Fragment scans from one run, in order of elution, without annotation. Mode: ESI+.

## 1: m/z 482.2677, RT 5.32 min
335.193 ... 1000, 353.202 ... 649, 317.182 ... 221, 176.111 ... 145, 336.195 ... 141, 354.206 ... 107, 289.196 ... 90, 188.147 ... 57, 241.157 ... 55, 158.100 ... 53

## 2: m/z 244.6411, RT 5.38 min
224.128 ... 1000, 215.125 ... 486, 170.081 ... 481, 206.118 ... 392, 97.974 ... 372, 105.075 ... 351, 145.105 ... 277, 107.090 ... 272, 81.076 ... 269, 203.063 ... 224, 79.061 ... 203, 177.088 ... 203, 131.089 ... 199, 196.099 ... 199

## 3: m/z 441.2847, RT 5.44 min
335.192 ... 1000, 441.282 ... 904, 353.202 ... 681, 317.181 ... 326, 354.207 ... 202, 149.101 ... 141, 337.210 ... 114, 336.196 ... 114, 189.132 ... 87, 148.008 ... 68, 439.266 ... 68, 301.156 ... 67, 95.091 ... 62, 161.098 ... 61

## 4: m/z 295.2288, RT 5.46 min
123.049 ... 1000, 174.096 ... 338, 203.115 ... 239, 81.076 ... 172, 163.080 ... 155, 93.077 ... 141, 224.128 ... 138, 121.107 ... 132, 95.090 ... 117, 135.122 ... 114, 107.092 ... 112, 209.072 ... 110, 151.115 ... 105, 137.063 ... 103

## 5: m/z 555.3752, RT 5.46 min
131.074 ... 1000, 455.315 ... 775, 456.317 ... 289, 103.080 ... 269, 166.091 ... 141, 117.096 ... 101, 85.034 ... 91, 523.358 ... 72, 277.093 ... 71, 132.076 ... 65, 457.324 ... 62, 333.206 ... 59, 120.083 ... 58, 454.301 ... 56

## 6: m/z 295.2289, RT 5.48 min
123.049 ... 1000, 174.095 ... 389, 203.116 ... 230, 154.081 ... 116, 133.059 ... 92, 224.130 ... 84, 153.071 ... 81, 249.108 ... 69, 232.138 ... 66, 135.123 ... 65, 149.066 ... 63, 209.073 ... 62, 93.074 ... 62, 173.090 ... 59

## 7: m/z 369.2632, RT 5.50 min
369.263 ... 1000, 367.245 ... 103, 355.266 ... 101, 159.121 ... 59, 325.211 ... 57, 145.106 ... 48, 143.088 ... 43, 199.150 ... 42, 307.189 ... 42, 147.123 ... 40, 123.121 ... 39, 213.167 ... 38, 254.207 ... 38, 95.091 ... 36

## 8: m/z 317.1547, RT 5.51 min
180.105 ... 1000, 240.058 ... 253, 224.062 ... 184, 222.046 ... 176, 242.077 ... 165, 138.096 ... 150, 181.109 ... 147, 120.087 ... 114, 258.070 ... 114, 204.038 ... 104, 206.051 ... 96, 124.080 ... 95, 133.106 ... 94, 196.065 ... 90

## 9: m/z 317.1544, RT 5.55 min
180.106 ... 1000, 224.063 ... 346, 137.064 ... 344, 240.055 ... 315, 242.074 ... 232, 133.106 ... 143, 95.090 ... 139, 258.069 ... 129, 120.087 ... 122, 121.093 ... 122, 83.092 ... 121, 138.095 ... 120, 149.137 ... 120, 124.080 ... 119

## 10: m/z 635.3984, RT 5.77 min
635.398 ... 1000, 563.378 ... 220, 564.381 ... 65, 565.384 ... 9

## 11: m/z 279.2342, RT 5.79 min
225.135 ... 1000, 107.090 ... 404, 109.106 ... 376, 224.128 ... 367, 95.091 ... 356, 105.075 ... 355, 170.082 ... 351, 93.076 ... 345, 184.097 ... 317, 119.090 ... 316, 271.124 ... 313, 147.121 ... 307, 177.090 ... 291, 257.108 ... 258

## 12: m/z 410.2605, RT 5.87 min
309.261 ... 1000, 355.266 ... 600, 145.106 ... 274, 373.274 ... 235, 215.182 ... 233, 149.136 ... 214, 105.074 ... 197, 147.122 ... 197, 337.254 ... 191, 310.262 ... 182, 356.266 ... 179, 121.105 ... 176, 213.167 ... 169, 133.105 ... 166

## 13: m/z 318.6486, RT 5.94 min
282.032 ... 1000, 264.020 ... 532, 238.041 ... 325, 256.051 ... 319, 246.010 ... 202, 202.021 ... 182, 220.031 ... 176, 300.041 ... 158, 210.047 ... 154, 145.104 ... 125, 119.090 ... 123, 228.058 ... 122, 159.122 ... 120, 192.037 ... 117

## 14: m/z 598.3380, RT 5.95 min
162.059 ... 1000, 208.064 ... 941, 355.266 ... 649, 190.054 ... 648, 146.064 ... 211, 356.268 ... 169, 209.067 ... 112, 163.062 ... 95, 191.057 ... 75, 337.254 ... 59, 245.156 ... 49

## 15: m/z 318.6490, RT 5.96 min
282.031 ... 1000, 264.021 ... 521, 238.043 ... 335, 256.051 ... 267, 202.021 ... 244, 246.010 ... 190, 300.042 ... 166, 220.032 ... 151, 145.104 ... 148, 210.047 ... 142, 204.000 ... 125, 254.038 ... 122, 192.036 ... 118, 159.121 ... 114

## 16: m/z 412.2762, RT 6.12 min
357.281 ... 1000, 358.283 ... 261, 161.137 ... 141, 149.136 ... 140, 147.121 ... 134, 247.172 ... 133, 135.121 ... 133, 395.228 ... 127, 215.182 ... 124, 107.090 ... 107, 121.106 ... 97, 275.204 ... 97, 221.158 ... 92, 119.091 ... 88

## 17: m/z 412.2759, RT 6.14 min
357.281 ... 1000, 358.284 ... 271, 135.121 ... 196, 147.120 ... 191, 215.182 ... 133, 161.137 ... 129, 109.105 ... 128, 175.152 ... 123, 247.173 ... 118, 201.167 ... 112, 221.158 ... 102, 107.091 ... 100, 149.137 ... 91, 95.090 ... 91

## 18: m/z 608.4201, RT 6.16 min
357.281 ... 1000, 449.258 ... 342, 447.243 ... 272, 358.285 ... 257, 467.269 ... 174, 431.248 ... 163, 450.263 ... 115, 448.247 ... 75, 429.233 ... 73, 465.254 ... 71, 411.266 ... 56, 402.264 ... 53, 468.272 ... 47, 215.184 ... 44

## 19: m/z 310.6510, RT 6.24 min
266.037 ... 1000, 248.026 ... 535, 238.042 ... 468, 230.015 ... 304, 220.033 ... 267, 240.057 ... 234, 222.048 ... 228, 202.020 ... 203, 284.045 ... 184, 186.027 ... 172, 204.036 ... 151, 105.076 ... 109, 267.041 ... 108, 239.184 ... 107

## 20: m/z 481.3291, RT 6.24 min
481.329 ... 1000, 437.265 ... 116, 397.272 ... 103, 306.281 ... 92, 432.250 ... 52, 184.078 ... 43, 450.259 ... 43, 468.266 ... 34, 266.033 ... 30, 149.101 ... 28, 398.271 ... 27, 438.266 ... 27, 158.101 ... 22, 414.242 ... 22

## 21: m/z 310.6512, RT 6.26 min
266.036 ... 1000, 248.026 ... 476, 238.042 ... 397, 220.032 ... 287, 240.056 ... 268, 230.015 ... 224, 202.022 ... 217, 186.026 ... 177, 222.046 ... 176, 204.037 ... 152, 284.047 ... 124, 119.090 ... 119, 145.106 ... 96, 185.136 ... 96

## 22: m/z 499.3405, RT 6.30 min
499.340 ... 1000, 497.310 ... 566, 497.805 ... 212, 461.296 ... 150, 333.243 ... 55, 461.792 ... 55

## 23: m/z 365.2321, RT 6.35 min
365.232 ... 1000, 121.105 ... 55

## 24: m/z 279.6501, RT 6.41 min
184.077 ... 1000, 104.111 ... 366, 125.003 ... 239, 180.961 ... 227, 198.971 ... 185, 136.935 ... 164, 131.006 ... 157, 154.947 ... 156, 216.983 ... 139, 149.016 ... 132, 112.996 ... 130, 81.076 ... 126, 86.103 ... 124, 162.951 ... 120

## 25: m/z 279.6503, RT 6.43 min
184.078 ... 1000, 104.111 ... 621, 198.972 ... 315, 112.995 ... 295, 180.961 ... 295, 125.005 ... 278, 131.007 ... 244, 149.016 ... 211, 136.933 ... 210, 216.982 ... 204, 172.955 ... 194, 154.946 ... 179, 162.951 ... 149, 139.035 ... 144

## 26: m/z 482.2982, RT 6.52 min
482.299 ... 1000, 446.289 ... 269, 131.075 ... 132, 149.099 ... 128, 446.790 ... 126, 201.099 ... 97, 189.130 ... 90, 463.283 ... 82, 230.122 ... 75, 464.290 ... 66, 184.076 ... 63, 121.107 ... 62, 259.146 ... 53, 463.323 ... 53

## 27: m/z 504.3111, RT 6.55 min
504.312 ... 1000, 468.299 ... 265, 468.801 ... 219, 131.074 ... 120, 501.358 ... 109, 502.360 ... 71, 184.077 ... 44, 259.140 ... 41, 104.114 ... 37, 174.093 ... 35, 201.099 ... 33, 230.122 ... 32, 469.301 ... 32, 182.100 ... 24

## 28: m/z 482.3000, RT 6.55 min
482.298 ... 1000, 446.289 ... 264, 446.793 ... 99, 201.100 ... 80, 308.299 ... 74, 131.073 ... 60, 149.100 ... 59, 184.074 ... 37, 463.283 ... 35, 230.120 ... 35, 479.281 ... 33, 190.135 ... 31, 309.303 ... 31, 411.318 ... 30

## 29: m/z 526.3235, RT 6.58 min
526.324 ... 1000, 490.314 ... 227, 490.815 ... 101, 491.319 ... 85, 201.098 ... 50, 131.075 ... 45, 269.168 ... 32, 230.118 ... 30, 103.078 ... 23, 491.814 ... 23

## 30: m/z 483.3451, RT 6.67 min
483.346 ... 1000, 481.325 ... 74, 481.257 ... 22, 333.242 ... 17, 107.091 ... 14, 126.029 ... 14, 463.279 ... 14, 446.288 ... 13, 232.150 ... 11, 313.271 ... 11, 471.282 ... 11

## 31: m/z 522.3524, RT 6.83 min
184.077 ... 1000, 522.358 ... 242, 104.111 ... 201, 519.805 ... 82, 131.076 ... 79, 185.080 ... 76, 125.003 ... 53, 519.296 ... 49, 339.290 ... 48

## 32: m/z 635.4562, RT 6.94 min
355.217 ... 1000, 337.206 ... 515, 356.220 ... 223, 338.208 ... 120, 373.226 ... 86, 635.457 ... 53, 261.104 ... 50

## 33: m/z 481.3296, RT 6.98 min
481.330 ... 1000, 184.076 ... 81, 104.112 ... 68, 317.250 ... 65, 479.307 ... 48, 355.217 ... 46, 125.003 ... 43, 445.275 ... 43, 240.102 ... 39, 224.093 ... 39, 149.140 ... 30, 165.095 ... 28, 437.134 ... 26, 175.149 ... 26

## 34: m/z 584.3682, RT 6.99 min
584.366 ... 1000, 548.357 ... 227, 548.857 ... 163, 131.075 ... 123, 549.354 ... 82, 259.142 ... 40, 549.861 ... 39, 201.098 ... 32, 230.119 ... 27, 103.080 ... 23, 288.160 ... 18, 519.345 ... 18, 403.236 ... 16, 133.091 ... 15

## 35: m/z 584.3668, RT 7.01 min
584.367 ... 1000, 548.355 ... 221, 548.856 ... 190, 131.074 ... 158, 549.362 ... 60, 103.080 ... 32, 117.095 ... 26, 189.117 ... 23, 201.099 ... 21, 259.142 ... 20, 549.859 ... 18, 133.092 ... 14, 230.118 ... 13, 519.322 ... 13

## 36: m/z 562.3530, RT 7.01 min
562.352 ... 1000, 526.343 ... 254, 526.842 ... 193, 131.074 ... 154, 527.347 ... 73, 201.099 ... 58, 230.122 ... 27, 175.136 ... 26, 223.127 ... 25, 527.859 ... 24, 103.079 ... 21, 429.294 ... 18, 259.143 ... 17, 327.179 ... 17

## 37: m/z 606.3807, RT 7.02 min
606.380 ... 1000, 570.367 ... 213, 131.074 ... 154, 570.871 ... 109, 571.375 ... 87, 259.140 ... 26, 117.093 ... 25, 355.223 ... 25, 230.121 ... 19, 142.944 ... 19, 571.877 ... 17, 603.398 ... 16

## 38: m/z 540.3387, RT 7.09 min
540.339 ... 1000, 504.322 ... 43, 511.334 ... 30, 361.185 ... 20, 511.839 ... 20, 131.074 ... 16, 497.359 ... 13, 504.833 ... 12, 157.127 ... 12, 395.482 ... 12, 477.270 ... 11, 505.333 ... 11, 419.222 ... 11, 343.177 ... 10

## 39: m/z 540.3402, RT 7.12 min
540.339 ... 1000, 419.223 ... 41, 117.096 ... 33, 504.325 ... 27, 511.335 ... 26, 175.138 ... 24, 131.074 ... 21, 103.045 ... 20, 477.265 ... 20, 364.248 ... 19, 504.829 ... 18, 497.355 ... 15, 429.286 ... 14, 361.184 ... 12

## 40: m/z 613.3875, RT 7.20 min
613.387 ... 1000, 577.377 ... 282, 131.075 ... 171, 577.881 ... 159, 578.381 ... 94, 117.096 ... 30, 578.881 ... 30, 327.181 ... 28, 610.361 ... 27, 201.103 ... 21, 403.233 ... 21, 230.118 ... 21, 189.114 ... 18, 103.081 ... 18

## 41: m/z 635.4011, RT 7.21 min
357.233 ... 1000, 339.222 ... 628, 635.398 ... 611, 375.243 ... 480, 131.075 ... 176, 599.388 ... 127, 599.889 ... 102, 321.209 ... 72, 358.236 ... 71, 340.226 ... 63, 600.390 ... 40

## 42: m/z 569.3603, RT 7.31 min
569.361 ... 1000, 117.094 ... 24, 361.182 ... 19, 233.175 ... 18, 540.357 ... 18, 165.092 ... 17, 419.230 ... 17, 540.858 ... 13, 535.309 ... 13, 477.266 ... 13, 389.251 ... 12, 533.346 ... 12, 313.197 ... 12, 242.290 ... 11

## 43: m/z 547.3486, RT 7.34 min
547.348 ... 1000, 184.077 ... 104, 487.287 ... 50, 511.335 ... 45, 375.198 ... 42, 104.111 ... 42, 103.044 ... 36, 117.096 ... 35, 175.135 ... 28, 511.835 ... 25, 545.385 ... 24, 491.285 ... 23, 345.240 ... 21, 433.237 ... 21

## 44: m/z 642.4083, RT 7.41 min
642.408 ... 1000, 117.096 ... 39, 343.223 ... 37, 346.273 ... 33, 175.136 ... 25, 131.075 ... 24, 613.407 ... 20, 333.154 ... 20, 606.397 ... 19, 565.323 ... 18, 321.241 ... 18, 313.204 ... 16, 157.107 ... 15, 233.179 ... 15

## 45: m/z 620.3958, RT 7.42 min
620.395 ... 1000, 321.242 ... 79, 117.095 ... 49, 591.392 ... 35, 131.073 ... 32, 175.138 ... 30, 584.391 ... 27, 584.886 ... 23, 103.045 ... 19, 591.889 ... 19, 347.173 ... 15, 521.289 ... 14, 233.178 ... 13, 463.255 ... 13

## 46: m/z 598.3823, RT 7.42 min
598.381 ... 1000, 117.095 ... 39, 175.136 ... 22, 419.227 ... 21, 562.371 ... 21, 299.261 ... 19, 569.378 ... 18, 477.267 ... 17, 103.043 ... 15, 562.868 ... 14, 361.183 ... 12, 569.875 ... 12, 535.311 ... 12, 233.179 ... 11

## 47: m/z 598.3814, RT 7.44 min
598.382 ... 1000, 117.096 ... 33, 569.378 ... 23, 419.227 ... 17, 361.185 ... 16, 535.309 ... 15, 175.136 ... 14, 477.265 ... 14, 233.179 ... 14, 103.043 ... 13, 593.348 ... 12, 313.200 ... 11, 303.146 ... 11, 562.369 ... 10

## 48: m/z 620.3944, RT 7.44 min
620.396 ... 1000, 321.243 ... 43, 117.095 ... 37, 175.136 ... 31, 591.396 ... 27, 103.046 ... 16, 322.275 ... 15, 584.383 ... 14, 131.076 ... 13, 463.251 ... 12, 521.291 ... 12, 347.173 ... 12, 405.213 ... 11, 579.335 ... 11

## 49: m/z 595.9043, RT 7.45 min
117.097 ... 1000, 103.045 ... 589, 233.179 ... 558, 175.135 ... 556, 131.075 ... 426, 419.227 ... 395, 593.357 ... 391, 569.381 ... 364, 361.188 ... 353, 389.252 ... 302, 535.315 ... 293, 331.207 ... 291, 562.373 ... 291, 313.200 ... 269

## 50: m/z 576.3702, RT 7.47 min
576.370 ... 1000, 117.094 ... 47, 547.374 ... 29, 103.043 ... 28, 175.138 ... 27, 433.245 ... 24, 573.369 ... 24, 375.201 ... 22, 491.283 ... 15, 255.159 ... 14, 547.869 ... 13, 131.075 ... 12, 313.200 ... 11, 161.086 ... 11

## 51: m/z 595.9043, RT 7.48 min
117.095 ... 1000, 419.227 ... 962, 569.376 ... 925, 569.877 ... 699, 593.337 ... 586, 175.139 ... 548, 592.385 ... 548, 361.183 ... 481, 462.270 ... 473, 457.327 ... 460, 562.365 ... 444, 477.266 ... 427, 535.304 ... 397, 157.123 ... 331

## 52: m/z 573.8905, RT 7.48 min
117.096 ... 1000, 547.367 ... 604, 491.281 ... 508, 375.199 ... 436, 547.874 ... 436, 175.135 ... 377, 103.042 ... 344, 331.212 ... 266, 99.085 ... 252

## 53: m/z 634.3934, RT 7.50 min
634.393 ... 1000, 598.379 ... 285, 131.074 ... 219, 598.883 ... 135, 631.401 ... 64, 599.383 ... 43, 103.080 ... 37, 103.044 ... 34, 599.884 ... 23, 193.120 ... 21, 632.408 ... 21, 132.077 ... 20, 175.138 ... 20, 569.881 ... 20

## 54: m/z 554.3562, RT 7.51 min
554.355 ... 1000, 525.349 ... 37, 131.074 ... 30, 525.856 ... 29, 175.140 ... 24, 389.217 ... 22, 526.348 ... 21, 117.095 ... 20, 99.085 ... 15, 313.189 ... 14, 331.204 ... 13, 255.156 ... 13

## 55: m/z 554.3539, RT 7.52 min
554.357 ... 1000, 117.096 ... 38, 525.855 ... 38, 525.355 ... 36, 505.299 ... 28, 133.089 ... 18, 447.257 ... 18, 117.060 ... 16, 233.180 ... 14, 526.351 ... 14, 429.293 ... 13

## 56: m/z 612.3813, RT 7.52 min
612.379 ... 1000, 576.367 ... 217, 576.873 ... 176, 131.074 ... 158, 577.373 ... 82, 103.082 ... 55, 117.094 ... 37, 609.874 ... 27, 415.267 ... 26, 609.364 ... 26, 609.452 ... 24, 133.089 ... 24, 583.369 ... 23, 610.345 ... 22

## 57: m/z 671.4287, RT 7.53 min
671.429 ... 1000, 117.096 ... 74, 131.074 ... 54, 635.919 ... 46, 175.137 ... 35, 635.418 ... 32, 642.432 ... 28, 186.125 ... 21, 449.237 ... 20, 157.107 ... 18, 108.092 ... 15, 668.406 ... 15, 623.366 ... 14, 103.080 ... 13

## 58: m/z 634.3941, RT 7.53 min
634.391 ... 1000, 131.074 ... 269, 598.378 ... 189, 598.876 ... 172, 631.391 ... 136, 175.136 ... 75, 599.383 ... 71, 632.394 ... 69, 631.452 ... 55, 117.097 ... 46, 599.889 ... 44, 189.117 ... 43, 631.890 ... 43

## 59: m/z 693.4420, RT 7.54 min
693.442 ... 1000, 117.095 ... 58, 175.136 ... 36, 131.074 ... 24, 609.353 ... 22, 664.434 ... 22, 313.202 ... 20, 233.180 ... 19, 690.454 ... 18, 319.138 ... 17, 157.107 ... 16, 108.090 ... 16, 668.395 ... 16, 186.122 ... 14

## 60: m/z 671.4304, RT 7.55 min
671.428 ... 1000, 117.094 ... 51, 175.136 ... 41, 131.075 ... 27, 391.194 ... 27, 233.177 ... 22, 635.419 ... 22, 449.237 ... 18, 103.044 ... 17, 313.201 ... 17, 99.084 ... 16, 115.081 ... 16, 642.433 ... 14, 642.924 ... 13

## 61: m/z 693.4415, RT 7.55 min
693.442 ... 1000, 117.095 ... 66, 131.075 ... 32, 175.138 ... 29, 233.180 ... 25, 609.343 ... 19, 319.137 ... 18, 664.447 ... 18, 389.256 ... 16, 690.440 ... 16, 667.388 ... 16, 551.305 ... 16, 313.196 ... 16, 435.229 ... 15

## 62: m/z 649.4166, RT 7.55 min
649.416 ... 1000, 117.096 ... 54, 175.135 ... 29, 233.177 ... 29, 131.074 ... 28, 620.416 ... 26, 647.435 ... 21, 613.917 ... 20, 620.921 ... 18, 613.410 ... 18, 521.286 ... 18, 463.252 ... 16, 347.165 ... 15, 579.331 ... 15

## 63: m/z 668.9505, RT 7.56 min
117.095 ... 1000, 175.136 ... 998, 233.179 ... 496, 665.450 ... 480, 333.156 ... 420, 642.421 ... 411, 186.128 ... 393, 131.074 ... 366, 665.957 ... 353, 565.322 ... 348, 449.238 ... 341, 642.926 ... 332, 389.249 ... 297, 623.362 ... 292

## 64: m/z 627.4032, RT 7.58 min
627.403 ... 1000, 175.137 ... 28, 117.095 ... 26, 103.045 ... 20, 419.229 ... 18, 233.179 ... 18, 477.270 ... 16, 157.106 ... 16, 598.895 ... 14, 593.356 ... 14, 205.112 ... 13, 361.185 ... 12, 313.204 ... 12, 131.071 ... 11

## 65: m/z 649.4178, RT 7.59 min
649.416 ... 1000, 117.096 ... 38, 637.376 ... 34, 175.137 ... 32, 389.252 ... 31, 620.418 ... 30, 331.212 ... 27, 103.043 ... 26, 326.308 ... 25, 579.337 ... 24, 405.211 ... 22, 157.108 ... 20, 521.301 ... 19, 131.074 ... 19

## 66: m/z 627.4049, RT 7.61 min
627.403 ... 1000, 117.096 ... 34, 361.186 ... 31, 598.903 ... 26, 175.137 ... 25, 103.044 ... 22, 419.219 ... 19, 131.074 ... 19, 99.085 ... 16, 87.047 ... 16, 147.068 ... 15, 477.268 ... 13, 598.398 ... 13, 157.105 ... 13

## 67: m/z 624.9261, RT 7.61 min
622.031 ... 1000, 117.096 ... 340, 621.425 ... 200, 175.136 ... 191, 623.031 ... 175, 598.402 ... 122, 477.267 ... 118, 419.229 ... 110, 157.130 ... 109, 87.050 ... 108, 535.303 ... 99, 331.212 ... 95, 233.181 ... 91, 313.199 ... 82

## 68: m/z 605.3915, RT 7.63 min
605.391 ... 1000, 165.094 ... 59, 117.095 ... 40, 603.401 ... 33, 576.391 ... 27, 103.046 ... 27, 175.138 ... 23, 491.288 ... 20, 433.244 ... 19, 576.895 ... 17, 157.124 ... 16, 371.250 ... 14, 549.325 ... 13, 214.052 ... 13

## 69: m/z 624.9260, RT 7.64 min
622.029 ... 1000, 175.136 ... 211, 623.034 ... 186, 361.186 ... 181, 621.418 ... 181, 117.097 ... 146, 540.002 ... 142, 131.075 ... 137, 535.316 ... 114, 621.922 ... 112, 526.259 ... 103, 157.110 ... 101, 313.202 ... 99, 389.254 ... 88

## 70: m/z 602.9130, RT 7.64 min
576.388 ... 1000, 103.045 ... 996, 117.095 ... 812, 599.414 ... 562, 491.280 ... 546, 214.050 ... 539, 186.129 ... 535, 233.177 ... 512, 375.201 ... 435, 175.138 ... 423, 549.319 ... 392, 317.160 ... 385, 157.107 ... 354, 434.250 ... 350

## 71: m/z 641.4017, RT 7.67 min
641.401 ... 1000, 131.074 ... 219, 605.391 ... 193, 605.891 ... 180, 606.390 ... 67, 638.396 ... 41, 142.943 ... 39, 639.423 ... 36, 606.895 ... 33, 175.140 ... 33, 117.096 ... 31, 375.207 ... 30, 103.078 ... 29, 327.181 ... 29

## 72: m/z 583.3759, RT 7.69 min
583.376 ... 1000, 117.097 ... 40, 554.376 ... 33, 554.880 ... 26, 389.208 ... 21, 505.306 ... 20, 175.136 ... 20, 339.290 ... 20, 81.035 ... 18, 331.174 ... 18, 175.102 ... 17, 313.199 ... 17

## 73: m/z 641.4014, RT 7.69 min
641.402 ... 1000, 605.893 ... 185, 131.074 ... 159, 605.388 ... 129, 606.390 ... 74, 175.137 ... 59, 103.079 ... 52, 117.092 ... 47, 103.043 ... 43, 543.262 ... 42

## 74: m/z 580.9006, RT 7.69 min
554.378 ... 1000, 117.060 ... 556, 505.299 ... 556, 389.218 ... 502, 447.255 ... 481, 577.391 ... 465, 131.073 ... 444, 554.867 ... 391, 233.178 ... 370, 255.161 ... 358, 371.248 ... 317

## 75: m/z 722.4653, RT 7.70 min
722.462 ... 1000, 117.096 ... 92, 175.137 ... 84, 157.126 ... 37, 233.173 ... 35, 215.149 ... 35, 108.092 ... 28, 429.285 ... 23, 493.268 ... 21, 115.081 ... 19, 686.446 ... 19, 667.419 ... 19, 255.163 ... 18

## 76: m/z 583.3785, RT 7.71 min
583.378 ... 1000, 554.372 ... 62, 117.095 ... 45, 389.223 ... 39, 117.059 ... 33, 554.874 ... 31, 505.296 ... 30, 175.136 ... 23, 447.294 ... 23, 146.066 ... 21

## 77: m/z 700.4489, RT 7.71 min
700.449 ... 1000, 117.096 ... 59, 175.134 ... 40, 87.050 ... 39, 157.128 ... 30, 81.039 ... 23, 131.072 ... 23, 623.365 ... 22, 103.044 ... 21, 389.251 ... 21, 186.125 ... 20, 507.285 ... 19, 158.082 ... 19, 449.239 ... 18

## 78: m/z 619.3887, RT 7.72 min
619.385 ... 1000, 583.375 ... 262, 131.074 ... 182, 583.880 ... 161, 584.388 ... 99, 617.409 ... 51, 117.094 ... 50, 554.372 ... 48, 584.882 ... 42, 540.002 ... 36, 403.241 ... 34

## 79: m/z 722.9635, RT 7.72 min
722.965 ... 1000, 117.095 ... 85, 175.137 ... 73, 667.381 ... 61, 233.178 ... 59, 389.251 ... 45, 103.045 ... 44, 186.130 ... 41, 493.260 ... 36, 313.200 ... 35, 505.339 ... 31, 435.219 ... 30, 377.183 ... 30, 319.135 ... 29

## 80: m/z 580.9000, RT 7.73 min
117.095 ... 1000, 554.872 ... 894, 554.380 ... 860, 175.139 ... 767, 579.347 ... 687, 389.218 ... 660, 545.381 ... 613, 339.298 ... 573, 115.081 ... 547, 389.246 ... 540, 81.036 ... 520

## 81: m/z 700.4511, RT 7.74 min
700.450 ... 1000, 175.136 ... 60, 117.097 ... 56, 103.043 ... 28, 681.399 ... 27, 186.127 ... 27, 157.125 ... 22, 391.195 ... 21, 233.177 ... 19, 447.295 ... 18, 671.438 ... 16, 99.080 ... 16, 565.319 ... 15, 131.074 ... 15

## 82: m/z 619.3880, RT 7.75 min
619.386 ... 1000, 583.381 ... 300, 583.872 ... 182, 131.073 ... 160, 584.375 ... 60, 562.370 ... 54, 447.254 ... 52, 117.093 ... 49, 175.136 ... 44, 540.006 ... 44, 590.384 ... 37, 590.886 ... 35

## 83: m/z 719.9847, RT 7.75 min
716.475 ... 1000, 117.096 ... 896, 306.280 ... 881, 175.137 ... 698, 233.176 ... 486, 307.285 ... 463, 186.131 ... 410, 716.983 ... 396, 668.393 ... 359, 377.178 ... 313, 715.968 ... 271, 99.083 ... 260, 157.107 ... 254, 551.309 ... 246

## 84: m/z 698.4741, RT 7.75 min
117.094 ... 1000, 175.137 ... 558, 623.358 ... 324, 99.087 ... 310, 233.181 ... 293, 449.241 ... 290, 157.106 ... 250, 389.250 ... 231, 671.452 ... 219, 157.124 ... 207, 391.191 ... 199, 331.218 ... 191, 565.317 ... 191, 147.068 ... 180

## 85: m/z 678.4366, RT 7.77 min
678.437 ... 1000, 117.096 ... 83, 175.137 ... 33, 649.437 ... 30, 579.332 ... 26, 103.044 ... 25, 233.178 ... 22, 637.379 ... 20, 347.170 ... 18, 521.297 ... 18, 405.213 ... 16, 115.080 ... 15, 389.255 ... 15, 313.202 ... 15

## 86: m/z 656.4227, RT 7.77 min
656.424 ... 1000, 175.136 ... 58, 361.182 ... 39, 117.095 ... 37, 651.388 ... 24, 627.927 ... 22, 233.178 ... 20, 103.044 ... 17, 477.260 ... 17, 389.251 ... 17, 653.398 ... 16, 186.128 ... 16, 313.201 ... 15, 87.050 ... 15

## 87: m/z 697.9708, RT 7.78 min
694.469 ... 1000, 117.094 ... 995, 367.198 ... 558, 175.135 ... 476, 157.128 ... 415, 103.045 ... 376, 233.176 ... 352, 681.406 ... 350, 186.130 ... 308, 694.971 ... 289, 623.365 ... 284, 672.460 ... 262, 671.449 ... 219, 255.158 ... 216

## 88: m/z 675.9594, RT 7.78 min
117.094 ... 1000, 672.449 ... 824, 157.128 ... 744, 131.073 ... 714, 233.180 ... 618, 175.138 ... 597, 649.438 ... 529, 103.043 ... 458, 347.171 ... 428, 521.297 ... 407, 637.375 ... 391, 672.955 ... 382, 579.327 ... 332, 371.243 ... 323

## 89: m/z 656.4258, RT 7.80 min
656.424 ... 1000, 117.096 ... 43, 175.138 ... 33, 477.263 ... 27, 535.308 ... 23, 389.254 ... 22, 651.398 ... 22, 103.043 ... 18, 419.224 ... 18, 627.424 ... 16, 233.178 ... 16, 390.253 ... 14, 303.144 ... 14, 652.401 ... 14

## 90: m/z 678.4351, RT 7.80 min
678.437 ... 1000, 117.095 ... 75, 131.074 ... 47, 175.138 ... 41, 579.338 ... 40, 103.043 ... 38, 389.248 ... 31, 637.385 ... 26, 157.107 ... 21, 429.284 ... 21, 447.303 ... 19, 463.253 ... 19, 233.178 ... 19, 87.049 ... 17

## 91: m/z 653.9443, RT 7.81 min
117.095 ... 1000, 627.418 ... 916, 99.087 ... 805, 313.203 ... 799, 447.293 ... 799, 175.139 ... 776, 651.392 ... 771, 535.314 ... 737, 419.233 ... 654, 157.111 ... 637, 115.081 ... 609, 186.127 ... 604, 205.114 ... 581, 627.917 ... 581

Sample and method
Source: Mus musculus
Instrument: impact
Run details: extract: 50% methanol; material: feces; infection phase: post; method: LC-MS C18 positive ESI, maXis Impact; latitude and longitude as deposited: 32.84 N, 117.26 W; treatment: Trypanosoma cruzi infection (CL+Luc); time: day 21 post-infection; health: Chagas disease (infected)
Tags: Chagas, fecal, Trypanosoma cruzi
Repository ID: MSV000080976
